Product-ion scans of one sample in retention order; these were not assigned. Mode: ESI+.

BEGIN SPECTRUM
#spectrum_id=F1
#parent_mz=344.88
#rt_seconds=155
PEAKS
327.1992   2
252.9965   3
251.0000   5
250.9382   3
232.9279   5
220.9347   2
177.1121   5
176.9891   8
175.9955   1
174.9922   35
135.0033   1
134.0893   2
133.0860   25
116.9950   2
102.0917   3
98.9846   100
90.9772   6
90.0637   2
89.0603   34
84.9602   2
82.9455   3
80.9485   12
END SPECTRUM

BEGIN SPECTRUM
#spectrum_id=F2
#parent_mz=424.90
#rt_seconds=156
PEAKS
423.1992   16
296.9201   4
288.9214   12
282.9051   5
278.9705   6
274.9754   5
264.9543   8
260.9595   11
250.9386   11
246.9437   12
234.9485   4
232.9281   14
220.9346   95
158.9642   7
135.0033   6
133.0861   4
113.0601   4
107.9673   8
104.9928   4
90.9772   100
89.0604   5
88.9787   4
END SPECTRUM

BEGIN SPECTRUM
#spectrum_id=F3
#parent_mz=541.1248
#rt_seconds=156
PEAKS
541.1200   17
539.3085   14
302.0598   6
301.0592   10
300.0623   6
299.0621   5
292.8986   8
250.9383   7
246.9433   5
241.1435   5
232.9282   9
220.9344   16
167.0556   6
158.9642   9
135.0031   11
107.9672   17
104.9928   7
91.0581   6
90.9772   100
88.9788   8
82.9455   22
80.9485   64
END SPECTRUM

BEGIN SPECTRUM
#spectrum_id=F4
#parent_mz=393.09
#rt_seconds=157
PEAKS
391.1957   16
298.9355   6
281.8987   5
278.9700   5
264.9541   13
260.9592   7
250.9385   8
246.9435   20
232.9279   12
228.9332   5
220.9345   4
214.9179   4
167.0340   6
150.0268   12
149.0234   100
135.0030   7
119.0083   4
113.0600   20
107.9670   5
104.9929   4
90.9772   32
82.9456   6
END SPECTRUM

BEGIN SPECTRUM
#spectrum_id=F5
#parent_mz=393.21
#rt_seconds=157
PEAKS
393.2094   100
391.1964   4
298.9350   1
281.8987   2
278.9694   1
264.9544   4
260.9603   2
250.9386   2
246.9435   6
232.9283   4
228.9330   1
220.9346   1
214.9171   1
167.0341   2
150.0267   3
149.0234   24
135.0028   1
113.0601   7
107.9674   1
90.9773   8
89.0603   1
82.9456   2
END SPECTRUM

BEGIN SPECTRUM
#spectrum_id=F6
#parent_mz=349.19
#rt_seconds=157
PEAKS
332.8865   5
322.9037   5
304.8924   13
274.9786   21
272.9817   39
250.9389   6
246.9440   6
232.9278   16
220.9340   10
214.9174   7
196.9744   11
176.9891   23
174.9923   16
139.0156   37
135.0034   16
113.0601   24
98.9847   100
90.9772   78
88.9786   5
84.9604   7
82.9456   14
80.9485   30
END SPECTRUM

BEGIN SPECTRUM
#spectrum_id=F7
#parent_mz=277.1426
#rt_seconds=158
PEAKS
277.1409   16
260.9593   7
260.9327   2
251.1160   3
237.1010   4
233.1059   4
219.0903   4
206.9662   2
204.9331   3
149.0234   100
135.0031   2
131.0016   3
116.9862   5
109.0320   6
102.9707   3
98.9758   6
90.9773   7
84.9603   24
81.0009   6
80.9485   23
71.0862   2
57.0708   17
END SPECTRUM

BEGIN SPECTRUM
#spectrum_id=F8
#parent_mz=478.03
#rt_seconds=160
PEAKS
347.0264   4
333.0115   3
319.9798   10
318.0250   3
301.9926   2
300.0620   2
299.0612   5
295.0337   4
239.0948   4
225.0427   5
220.9346   3
204.0608   2
178.1153   2
177.1121   19
175.0965   2
167.0556   3
160.0345   6
134.0893   8
133.0860   100
132.0034   8
131.0705   4
107.9672   3
END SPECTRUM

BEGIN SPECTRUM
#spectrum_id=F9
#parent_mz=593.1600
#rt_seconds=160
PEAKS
418.9952   6
355.0694   5
344.9765   4
303.0203   8
300.0622   6
299.0616   20
287.0073   6
286.0099   11
285.0095   44
268.9778   6
240.0955   3
239.0949   20
167.0555   16
149.0450   4
107.9672   5
93.0373   3
91.0580   100
90.9773   14
89.0604   5
82.9455   3
80.9485   10
73.0475   19
END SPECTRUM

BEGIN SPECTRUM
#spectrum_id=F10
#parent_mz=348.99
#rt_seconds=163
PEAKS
274.9788   3
272.9803   2
176.9891   9
174.9919   5
139.0155   10
116.9949   2
113.0600   8
101.0601   2
100.9888   4
98.9847   100
90.9772   1
89.0603   2
82.9455   1
80.9484   1
71.0862   1
57.0708   2
END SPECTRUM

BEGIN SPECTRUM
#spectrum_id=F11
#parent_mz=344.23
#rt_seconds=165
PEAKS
327.2009   1
252.9969   3
250.9999   5
177.1121   3
176.9892   8
174.9922   39
134.0895   1
133.0861   15
116.9951   2
98.9847   100
89.0603   20
87.0447   1
END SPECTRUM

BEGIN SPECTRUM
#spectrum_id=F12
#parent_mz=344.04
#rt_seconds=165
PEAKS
252.9969   3
250.9999   5
177.1120   2
176.9890   8
174.9922   40
133.0860   12
116.9950   2
98.9846   100
89.0602   16
END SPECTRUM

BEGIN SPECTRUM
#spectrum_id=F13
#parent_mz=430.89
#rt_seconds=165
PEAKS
415.2529   2
411.8473   2
361.8105   1
359.0268   2
344.9759   3
283.1750   2
230.9499   2
221.1383   2
210.9505   3
208.9533   5
178.1154   2
177.1120   22
167.0552   1
135.0808   2
134.0893   5
133.0860   100
131.0703   4
119.0858   5
103.0758   2
98.9847   60
91.0579   1
90.0635   4
END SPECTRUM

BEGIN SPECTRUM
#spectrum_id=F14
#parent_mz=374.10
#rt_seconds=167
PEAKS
357.0678   15
356.0702   18
355.0693   9
301.0594   8
300.0620   10
288.0765   32
288.0073   15
287.0072   77
286.0099   84
285.0096   54
273.0533   11
270.9759   8
269.9781   11
268.9757   7
260.0809   11
260.0466   6
235.0136   29
167.0555   6
162.9927   14
93.0549   12
92.0567   11
91.0580   100
END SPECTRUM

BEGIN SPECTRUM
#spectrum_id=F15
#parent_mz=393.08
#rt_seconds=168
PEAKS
391.1977   2
358.0669   1
357.0673   1
356.0709   1
281.8982   7
267.8823   1
265.8675   2
263.8888   3
207.0991   1
197.1174   1
168.0375   1
167.0340   8
150.0267   11
149.0234   100
113.0600   12
98.9846   1
89.0602   2
87.0447   2
END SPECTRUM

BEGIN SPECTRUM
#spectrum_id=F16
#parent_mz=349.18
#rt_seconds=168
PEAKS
349.1829   59
328.8446   2
313.0142   2
305.1345   3
274.9789   7
272.9818   14
254.9944   3
252.9968   3
196.9736   3
177.9927   2
176.9892   25
175.9958   2
174.9922   13
160.0605   3
139.0156   15
130.0500   3
113.0601   14
101.0603   3
100.9890   3
98.9847   100
89.0604   3
87.0446   3
END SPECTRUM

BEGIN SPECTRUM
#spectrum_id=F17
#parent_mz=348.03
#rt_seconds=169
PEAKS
272.9824   4
254.9945   1
252.9972   4
250.9998   1
176.9892   19
174.9923   21
139.0158   3
116.9952   2
100.9889   1
98.9847   100
END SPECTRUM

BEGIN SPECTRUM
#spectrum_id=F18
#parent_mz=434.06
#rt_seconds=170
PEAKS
344.9773   2
309.8938   3
302.0922   5
268.8917   3
267.8831   3
249.0289   5
248.0820   5
241.1433   2
210.9503   8
208.9531   4
207.0189   4
206.0484   5
205.0397   5
197.1180   3
187.0530   6
177.1122   17
149.0233   5
134.0892   9
133.0861   93
131.0707   3
119.0857   5
98.9847   100
END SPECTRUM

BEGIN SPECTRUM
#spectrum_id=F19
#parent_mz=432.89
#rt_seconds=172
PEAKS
344.9760   4
302.0921   5
287.0681   2
258.1023   3
249.0288   5
248.0819   4
210.9499   7
208.9531   8
207.0187   3
206.0476   5
205.0397   6
187.0529   6
177.1121   17
158.9973   2
149.0232   3
135.0806   2
134.0894   6
133.0861   92
131.0702   2
119.0859   4
98.9847   100
90.0636   5
END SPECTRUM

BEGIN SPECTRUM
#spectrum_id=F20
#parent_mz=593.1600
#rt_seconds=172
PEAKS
418.9959   7
355.0698   7
344.9767   5
303.0200   6
301.0589   4
300.0619   5
299.0616   24
287.0074   6
286.0099   12
285.0095   50
268.9781   6
240.0954   4
239.0949   22
225.0431   3
221.0844   3
167.0556   18
149.0450   4
107.9675   2
92.0566   4
91.0580   100
80.9484   3
73.0476   29
END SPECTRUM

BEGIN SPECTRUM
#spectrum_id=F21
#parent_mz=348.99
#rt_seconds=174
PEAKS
328.8450   2
305.1342   2
300.8492   2
282.8390   2
274.9792   1
272.9827   2
176.9893   11
174.9922   5
160.0606   3
139.0156   10
132.0659   3
130.0500   4
116.9950   2
113.0600   7
102.0554   2
100.9891   2
98.9847   100
89.0603   2
87.0447   2
72.0816   2
71.0862   2
57.0708   2
END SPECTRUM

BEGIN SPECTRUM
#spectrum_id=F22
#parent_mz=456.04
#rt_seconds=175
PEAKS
439.8427   8
368.0642   10
340.0348   7
325.2125   12
313.0211   7
309.0507   7
296.9901   7
281.0559   10
280.0115   15
255.0121   7
254.0084   65
252.9998   9
252.0531   7
237.0057   33
227.9930   17
226.9850   8
222.9901   29
209.9825   7
195.9667   8
133.0860   8
129.0525   12
113.0600   100
END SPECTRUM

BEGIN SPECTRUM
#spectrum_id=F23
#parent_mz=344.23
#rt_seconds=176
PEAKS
327.2009   1
252.9970   3
251.0000   5
177.1122   3
176.9891   8
174.9922   39
133.0861   13
116.9951   2
98.9847   100
89.0603   18
END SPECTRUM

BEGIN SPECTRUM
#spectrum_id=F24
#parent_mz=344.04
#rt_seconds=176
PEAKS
252.9969   3
251.0000   5
177.1122   2
176.9891   8
174.9922   39
133.0861   10
116.9951   2
98.9847   100
89.0603   14
END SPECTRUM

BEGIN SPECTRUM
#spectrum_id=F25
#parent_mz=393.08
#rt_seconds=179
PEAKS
367.8078   1
358.0675   1
357.0686   2
356.0703   2
340.8203   1
281.8986   6
267.8827   1
265.8670   2
263.8889   2
207.0987   1
177.0887   1
167.0340   8
151.0282   1
150.0267   12
149.0234   100
113.0601   6
98.9847   1
87.0447   2
END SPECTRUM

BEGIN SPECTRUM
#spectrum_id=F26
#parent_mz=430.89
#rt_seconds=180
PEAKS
415.2549   2
411.8482   2
359.0285   1
352.8213   1
344.9755   2
248.9608   1
230.9497   1
221.1382   2
210.9503   3
208.9530   5
178.1151   1
177.1122   19
175.0965   2
135.0806   2
134.0894   4
133.0861   100
131.0704   3
119.0859   4
103.0761   1
98.9847   48
91.0578   1
90.0636   3
END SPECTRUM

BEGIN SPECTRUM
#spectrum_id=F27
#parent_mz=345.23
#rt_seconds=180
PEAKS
252.9970   3
251.0000   5
177.1121   2
176.9891   8
175.9955   1
174.9922   35
133.0861   10
116.9951   2
98.9847   100
89.0603   15
END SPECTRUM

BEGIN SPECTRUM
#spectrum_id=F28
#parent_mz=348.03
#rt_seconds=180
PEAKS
300.8488   1
272.9820   4
254.9931   1
252.9966   4
250.9983   1
245.9820   1
176.9890   18
175.9955   1
174.9922   21
139.0155   2
116.9950   2
100.9890   1
98.9847   100
END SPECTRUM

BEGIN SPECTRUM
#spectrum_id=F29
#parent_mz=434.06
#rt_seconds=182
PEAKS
302.0924   13
287.0691   5
258.1026   6
249.0295   12
248.0819   12
230.0706   7
214.0403   4
210.9501   6
207.0190   8
206.0477   12
205.0633   4
205.0399   14
201.0080   4
197.1173   4
187.0530   17
177.1122   16
158.9980   6
149.0233   3
134.0894   9
133.0861   100
119.0861   6
98.9847   75
END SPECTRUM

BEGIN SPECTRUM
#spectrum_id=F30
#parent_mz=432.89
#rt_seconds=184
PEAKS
302.0923   12
287.0684   4
258.1024   5
249.0296   11
248.0820   10
230.0717   5
215.0614   3
214.0399   4
210.9500   5
208.9530   5
207.0191   5
206.0475   9
205.0636   4
205.0398   12
187.0530   14
177.1123   19
158.9981   5
134.0895   8
133.0861   100
119.0859   5
98.9847   68
90.0636   6
END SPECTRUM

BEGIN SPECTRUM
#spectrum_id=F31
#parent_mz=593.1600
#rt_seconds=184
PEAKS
419.9967   3
418.9938   6
356.0695   3
355.0697   7
344.9756   4
303.0200   5
301.0595   4
300.0618   6
299.0616   25
287.0079   6
286.0099   13
285.0096   56
268.9779   6
240.0962   4
239.0950   22
225.0433   3
221.0842   3
167.0556   19
149.0450   4
92.0568   4
91.0580   100
73.0476   31
END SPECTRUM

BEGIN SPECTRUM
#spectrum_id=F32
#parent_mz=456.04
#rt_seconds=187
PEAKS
439.8433   10
368.0638   13
340.0389   10
325.2120   18
309.0508   10
296.9903   9
284.9908   9
281.0565   10
280.0115   19
255.0115   8
254.0085   80
253.0002   13
237.0059   40
227.9930   20
226.9850   10
226.0146   8
222.9903   36
209.9816   8
195.9667   8
133.0860   10
129.0524   17
113.0601   100
END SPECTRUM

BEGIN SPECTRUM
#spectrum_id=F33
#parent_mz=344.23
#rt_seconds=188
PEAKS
315.1157   1
252.9969   3
251.0000   5
177.1121   2
176.9891   8
174.9922   40
133.0860   10
116.9950   1
98.9847   100
89.0603   14
END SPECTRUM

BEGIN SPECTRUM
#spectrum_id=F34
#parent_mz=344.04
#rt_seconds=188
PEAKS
252.9969   3
250.9999   5
177.1120   2
176.9892   8
174.9922   38
133.0861   10
116.9952   1
98.9847   100
89.0603   14
END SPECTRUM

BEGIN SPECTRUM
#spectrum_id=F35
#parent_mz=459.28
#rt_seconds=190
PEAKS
439.8442   8
325.2121   15
300.0618   12
299.0615   44
285.0098   7
255.0117   6
254.0074   7
245.9140   7
240.0961   11
239.0950   47
227.9031   8
227.0213   7
226.0435   10
225.0429   56
221.0844   8
177.1123   13
167.0555   52
149.0447   13
134.0895   7
133.0861   100
129.0528   11
113.0601   20
END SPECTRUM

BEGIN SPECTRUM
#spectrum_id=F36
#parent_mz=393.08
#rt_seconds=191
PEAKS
358.0688   1
357.0677   2
356.0695   2
340.8204   1
287.0074   1
281.8981   3
279.1578   1
168.0379   1
167.0339   8
151.0285   1
150.0268   12
149.0235   100
113.0601   7
98.9849   2
91.0579   1
87.0448   2
END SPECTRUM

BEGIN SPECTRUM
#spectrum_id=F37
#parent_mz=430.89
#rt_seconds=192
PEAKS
415.2543   2
413.0771   1
359.0277   2
352.8216   1
345.9770   1
344.9763   4
221.1383   2
210.9501   6
208.9533   9
178.1152   1
177.1122   20
175.0965   1
167.0558   1
135.0803   2
134.0893   4
133.0860   100
131.0702   3
119.0860   3
103.0758   2
98.9847   87
91.0584   2
90.0635   3
END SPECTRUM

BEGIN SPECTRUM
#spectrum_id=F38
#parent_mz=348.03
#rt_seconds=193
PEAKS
300.8505   1
272.9818   3
254.9938   1
252.9970   4
250.9993   1
176.9892   19
175.9953   1
174.9922   20
139.0156   2
116.9952   1
100.9888   1
98.9847   100
END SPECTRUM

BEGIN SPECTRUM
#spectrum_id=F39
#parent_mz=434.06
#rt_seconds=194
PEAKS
302.0922   15
287.0685   6
258.1016   7
249.0293   14
248.0812   12
243.0784   4
230.0714   6
215.0601   5
214.0400   5
210.9500   6
207.0194   7
206.0473   15
205.0629   5
205.0396   16
201.0082   4
187.0529   21
177.1123   18
158.9977   6
149.0233   4
134.0894   8
133.0861   100
98.9847   94
END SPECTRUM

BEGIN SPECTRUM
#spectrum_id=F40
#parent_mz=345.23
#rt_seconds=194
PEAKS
327.2012   1
300.8493   1
252.9968   3
251.0000   5
177.1122   2
176.9891   8
175.9955   1
174.9922   35
133.0861   12
116.9950   2
98.9847   100
89.0603   16
END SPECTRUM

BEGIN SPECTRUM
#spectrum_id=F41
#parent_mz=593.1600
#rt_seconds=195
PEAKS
419.9955   2
418.9948   5
356.0696   2
355.0703   6
344.9759   5
303.0205   6
300.0624   5
299.0617   24
287.0073   7
286.0100   11
285.0095   57
268.9781   7
240.0956   4
239.0949   24
225.0427   4
221.0847   3
167.0555   18
149.0451   4
93.0374   2
92.0565   3
91.0580   100
73.0476   31
END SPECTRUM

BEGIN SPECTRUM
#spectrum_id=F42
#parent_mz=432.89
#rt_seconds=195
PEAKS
344.9754   4
302.0919   12
287.0684   5
258.1032   5
249.0294   13
248.0818   12
230.0716   3
215.0614   4
210.9501   7
208.9534   7
207.0188   5
206.0474   11
205.0629   4
205.0397   13
201.0079   3
187.0527   15
177.1122   18
158.9977   5
134.0894   7
133.0860   93
98.9847   100
90.0636   6
END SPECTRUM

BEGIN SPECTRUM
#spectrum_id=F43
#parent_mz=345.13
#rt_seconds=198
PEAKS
345.1257   2
300.8490   1
252.9969   3
251.0001   5
177.1121   2
176.9890   8
175.9957   1
174.9922   35
133.0860   9
116.9950   2
98.9846   100
89.0603   13
END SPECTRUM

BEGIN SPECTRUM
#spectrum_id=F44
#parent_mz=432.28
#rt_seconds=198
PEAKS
344.9749   3
302.0920   13
287.0688   5
258.1021   6
249.0294   10
248.0819   10
230.0712   6
215.0604   5
214.0400   4
210.9505   6
208.9529   8
207.0188   6
206.0475   11
205.0629   3
205.0397   12
187.0529   16
177.1122   22
158.9978   5
134.0894   7
133.0861   100
98.9847   89
90.0636   6
END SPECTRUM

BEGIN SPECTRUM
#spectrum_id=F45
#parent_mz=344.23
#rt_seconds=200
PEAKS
252.9970   3
251.0000   6
177.1121   2
176.9891   8
175.9956   1
174.9922   39
133.0860   11
116.9951   2
98.9846   100
89.0603   15
END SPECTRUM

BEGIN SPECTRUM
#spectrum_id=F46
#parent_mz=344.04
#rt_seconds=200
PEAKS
252.9969   3
251.0000   5
177.1121   2
176.9891   8
174.9922   39
133.0861   11
116.9951   1
98.9847   100
89.0603   15
END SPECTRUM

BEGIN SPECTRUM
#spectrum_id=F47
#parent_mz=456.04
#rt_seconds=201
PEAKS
439.8447   8
368.0638   10
340.0352   9
325.2117   19
313.0213   8
309.0505   10
296.9900   8
284.9900   8
281.0558   11
280.0112   15
255.0110   10
254.0084   73
253.0004   11
252.0534   8
237.0059   34
227.9930   18
226.0138   7
222.9902   35
209.9822   9
133.0861   11
129.0525   19
113.0601   100
END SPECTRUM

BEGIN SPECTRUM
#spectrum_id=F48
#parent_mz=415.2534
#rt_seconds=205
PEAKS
177.1120   2
134.0892   2
133.0860   28
131.0703   2
119.0859   1
117.0549   6
114.0632   5
113.0600   11
103.0758   3
103.0394   3
90.0636   5
89.0603   100
87.0447   9
73.0654   2
73.0292   5
59.0500   4
END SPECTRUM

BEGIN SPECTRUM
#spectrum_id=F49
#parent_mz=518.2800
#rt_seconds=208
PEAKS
344.9770   3
300.0610   3
299.0616   13
221.1386   2
177.1122   21
175.0964   2
175.0753   3
167.0556   4
149.0449   3
133.0861   100
131.0703   5
129.0549   3
117.0916   1
END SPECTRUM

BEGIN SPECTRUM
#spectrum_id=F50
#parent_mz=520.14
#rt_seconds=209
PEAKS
344.9754   3
301.0592   2
300.0619   3
299.0616   10
221.1383   3
178.1154   2
177.1122   20
175.0962   3
175.0756   2
167.0555   3
149.0450   2
134.0894   8
133.0860   100
131.0705   4
129.0550   1
END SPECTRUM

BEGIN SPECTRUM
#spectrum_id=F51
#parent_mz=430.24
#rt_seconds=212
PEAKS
415.2525   2
283.1751   1
221.1384   2
216.1229   8
177.1122   21
175.0965   1
175.0758   1
147.1017   2
133.0861   100
131.0705   5
129.0549   1
123.1171   2
119.0857   1
117.0915   1
113.0601   2
104.0791   1
103.0758   19
98.9847   5
END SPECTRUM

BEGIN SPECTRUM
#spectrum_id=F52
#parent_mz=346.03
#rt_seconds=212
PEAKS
344.2426   1
327.2015   1
300.8492   1
252.9971   3
251.0000   3
177.1121   4
176.9891   12
175.9960   1
174.9922   29
134.0893   2
133.0860   26
123.1172   1
116.9951   1
113.0600   1
102.0918   5
98.9847   100
90.0636   2
89.0603   39
87.0447   2
END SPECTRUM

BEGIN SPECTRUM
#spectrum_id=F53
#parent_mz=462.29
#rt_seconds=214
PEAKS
361.0264   10
360.0296   13
359.0281   45
342.9999   1
341.0176   1
299.0631   1
225.0430   4
223.0635   2
178.1149   4
177.1127   10
175.0963   1
167.0558   10
149.0449   9
135.0908   4
134.0894   41
133.0860   100
131.0704   5
117.0913   2
117.0554   5
115.0755   2
103.0762   1
99.0446   13
END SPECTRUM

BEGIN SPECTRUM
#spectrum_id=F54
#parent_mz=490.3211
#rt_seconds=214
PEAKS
177.1127   4
147.1017   7
147.0653   3
134.0899   2
133.0861   38
131.0707   4
117.0915   2
113.0601   3
104.0790   3
103.0758   56
103.0394   18
101.0602   2
90.0636   4
89.0603   100
87.0447   17
83.0497   2
73.0656   3
73.0291   4
60.0534   2
59.0500   61
END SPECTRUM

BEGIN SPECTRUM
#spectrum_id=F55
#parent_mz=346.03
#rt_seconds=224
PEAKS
344.2429   2
252.9970   3
250.9999   3
192.1229   1
177.1121   2
176.9891   12
175.9959   1
174.9922   30
133.0860   11
116.9952   1
102.0918   5
98.9846   100
89.0603   17
87.0447   1
END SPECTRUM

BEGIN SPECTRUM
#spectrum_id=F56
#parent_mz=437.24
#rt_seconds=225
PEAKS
437.2354   100
435.2232   5
227.0908   3
197.1178   1
183.0654   1
133.0859   3
113.0600   35
98.9846   2
END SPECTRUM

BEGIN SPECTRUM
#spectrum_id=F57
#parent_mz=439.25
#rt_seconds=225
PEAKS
437.2354   100
229.1069   1
227.0916   4
185.0806   1
183.0650   1
133.0860   7
115.0394   1
114.0633   5
113.0600   69
END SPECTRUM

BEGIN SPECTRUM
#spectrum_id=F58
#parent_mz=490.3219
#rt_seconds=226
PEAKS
177.1121   3
147.1015   9
134.0893   3
133.0861   37
117.0917   3
113.0599   3
104.0790   5
103.0758   75
103.0396   4
101.0603   1
90.0635   5
89.0603   100
87.0447   13
83.0498   1
73.0655   4
73.0292   5
60.0535   4
59.0500   75
END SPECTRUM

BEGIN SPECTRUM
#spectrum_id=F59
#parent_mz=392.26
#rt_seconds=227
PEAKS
357.0667   3
356.0699   2
355.0692   3
352.2315   2
334.2228   2
290.1954   3
287.0070   4
285.0088   2
264.1801   5
246.1698   2
220.1542   6
202.1436   2
176.1280   5
167.0338   8
150.0266   10
149.0233   100
133.0859   5
132.1020   3
114.0916   3
113.0600   4
91.0579   2
89.0603   14
END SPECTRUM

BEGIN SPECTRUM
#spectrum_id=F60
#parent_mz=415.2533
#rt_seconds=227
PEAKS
177.1115   2
134.0892   1
133.0860   29
131.0703   3
119.0857   2
114.0637   10
113.0601   19
103.0759   3
90.0635   6
89.0603   100
87.0447   14
73.0654   1
73.0291   7
59.0500   3
END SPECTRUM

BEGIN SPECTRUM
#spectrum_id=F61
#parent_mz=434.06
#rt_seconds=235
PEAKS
302.0912   7
249.0286   6
248.0820   4
230.0707   3
225.1121   3
215.0607   3
207.0194   3
206.0473   7
205.0399   7
197.1174   3
187.0529   10
178.1157   3
177.1122   18
158.9975   3
135.0806   5
134.0895   10
133.0861   100
131.0705   6
119.0859   9
113.0603   3
103.0758   3
98.9847   30
END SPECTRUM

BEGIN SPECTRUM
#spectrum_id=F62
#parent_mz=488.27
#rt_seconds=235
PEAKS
221.1386   2
177.1122   16
175.0964   3
147.1016   34
133.0860   79
131.0705   5
117.0909   3
115.0391   2
113.0601   3
103.0758   100
103.0398   5
END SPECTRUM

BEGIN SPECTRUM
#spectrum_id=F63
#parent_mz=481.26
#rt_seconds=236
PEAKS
481.2619   100
479.2507   3
443.8377   1
426.8286   1
425.8278   2
407.8171   1
243.1226   1
241.1431   1
227.0913   4
225.1120   2
197.1178   1
177.1126   1
157.0844   1
139.0758   1
133.0861   4
113.0601   37
END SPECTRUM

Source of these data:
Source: Theonella swinhoei
MS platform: Q Exactive
Study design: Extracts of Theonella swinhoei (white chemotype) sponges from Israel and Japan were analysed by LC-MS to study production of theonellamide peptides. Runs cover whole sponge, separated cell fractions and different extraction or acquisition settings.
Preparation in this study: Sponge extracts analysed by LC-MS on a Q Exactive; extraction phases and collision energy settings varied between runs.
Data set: Theonella swinhoei (white chemotype)
Accession: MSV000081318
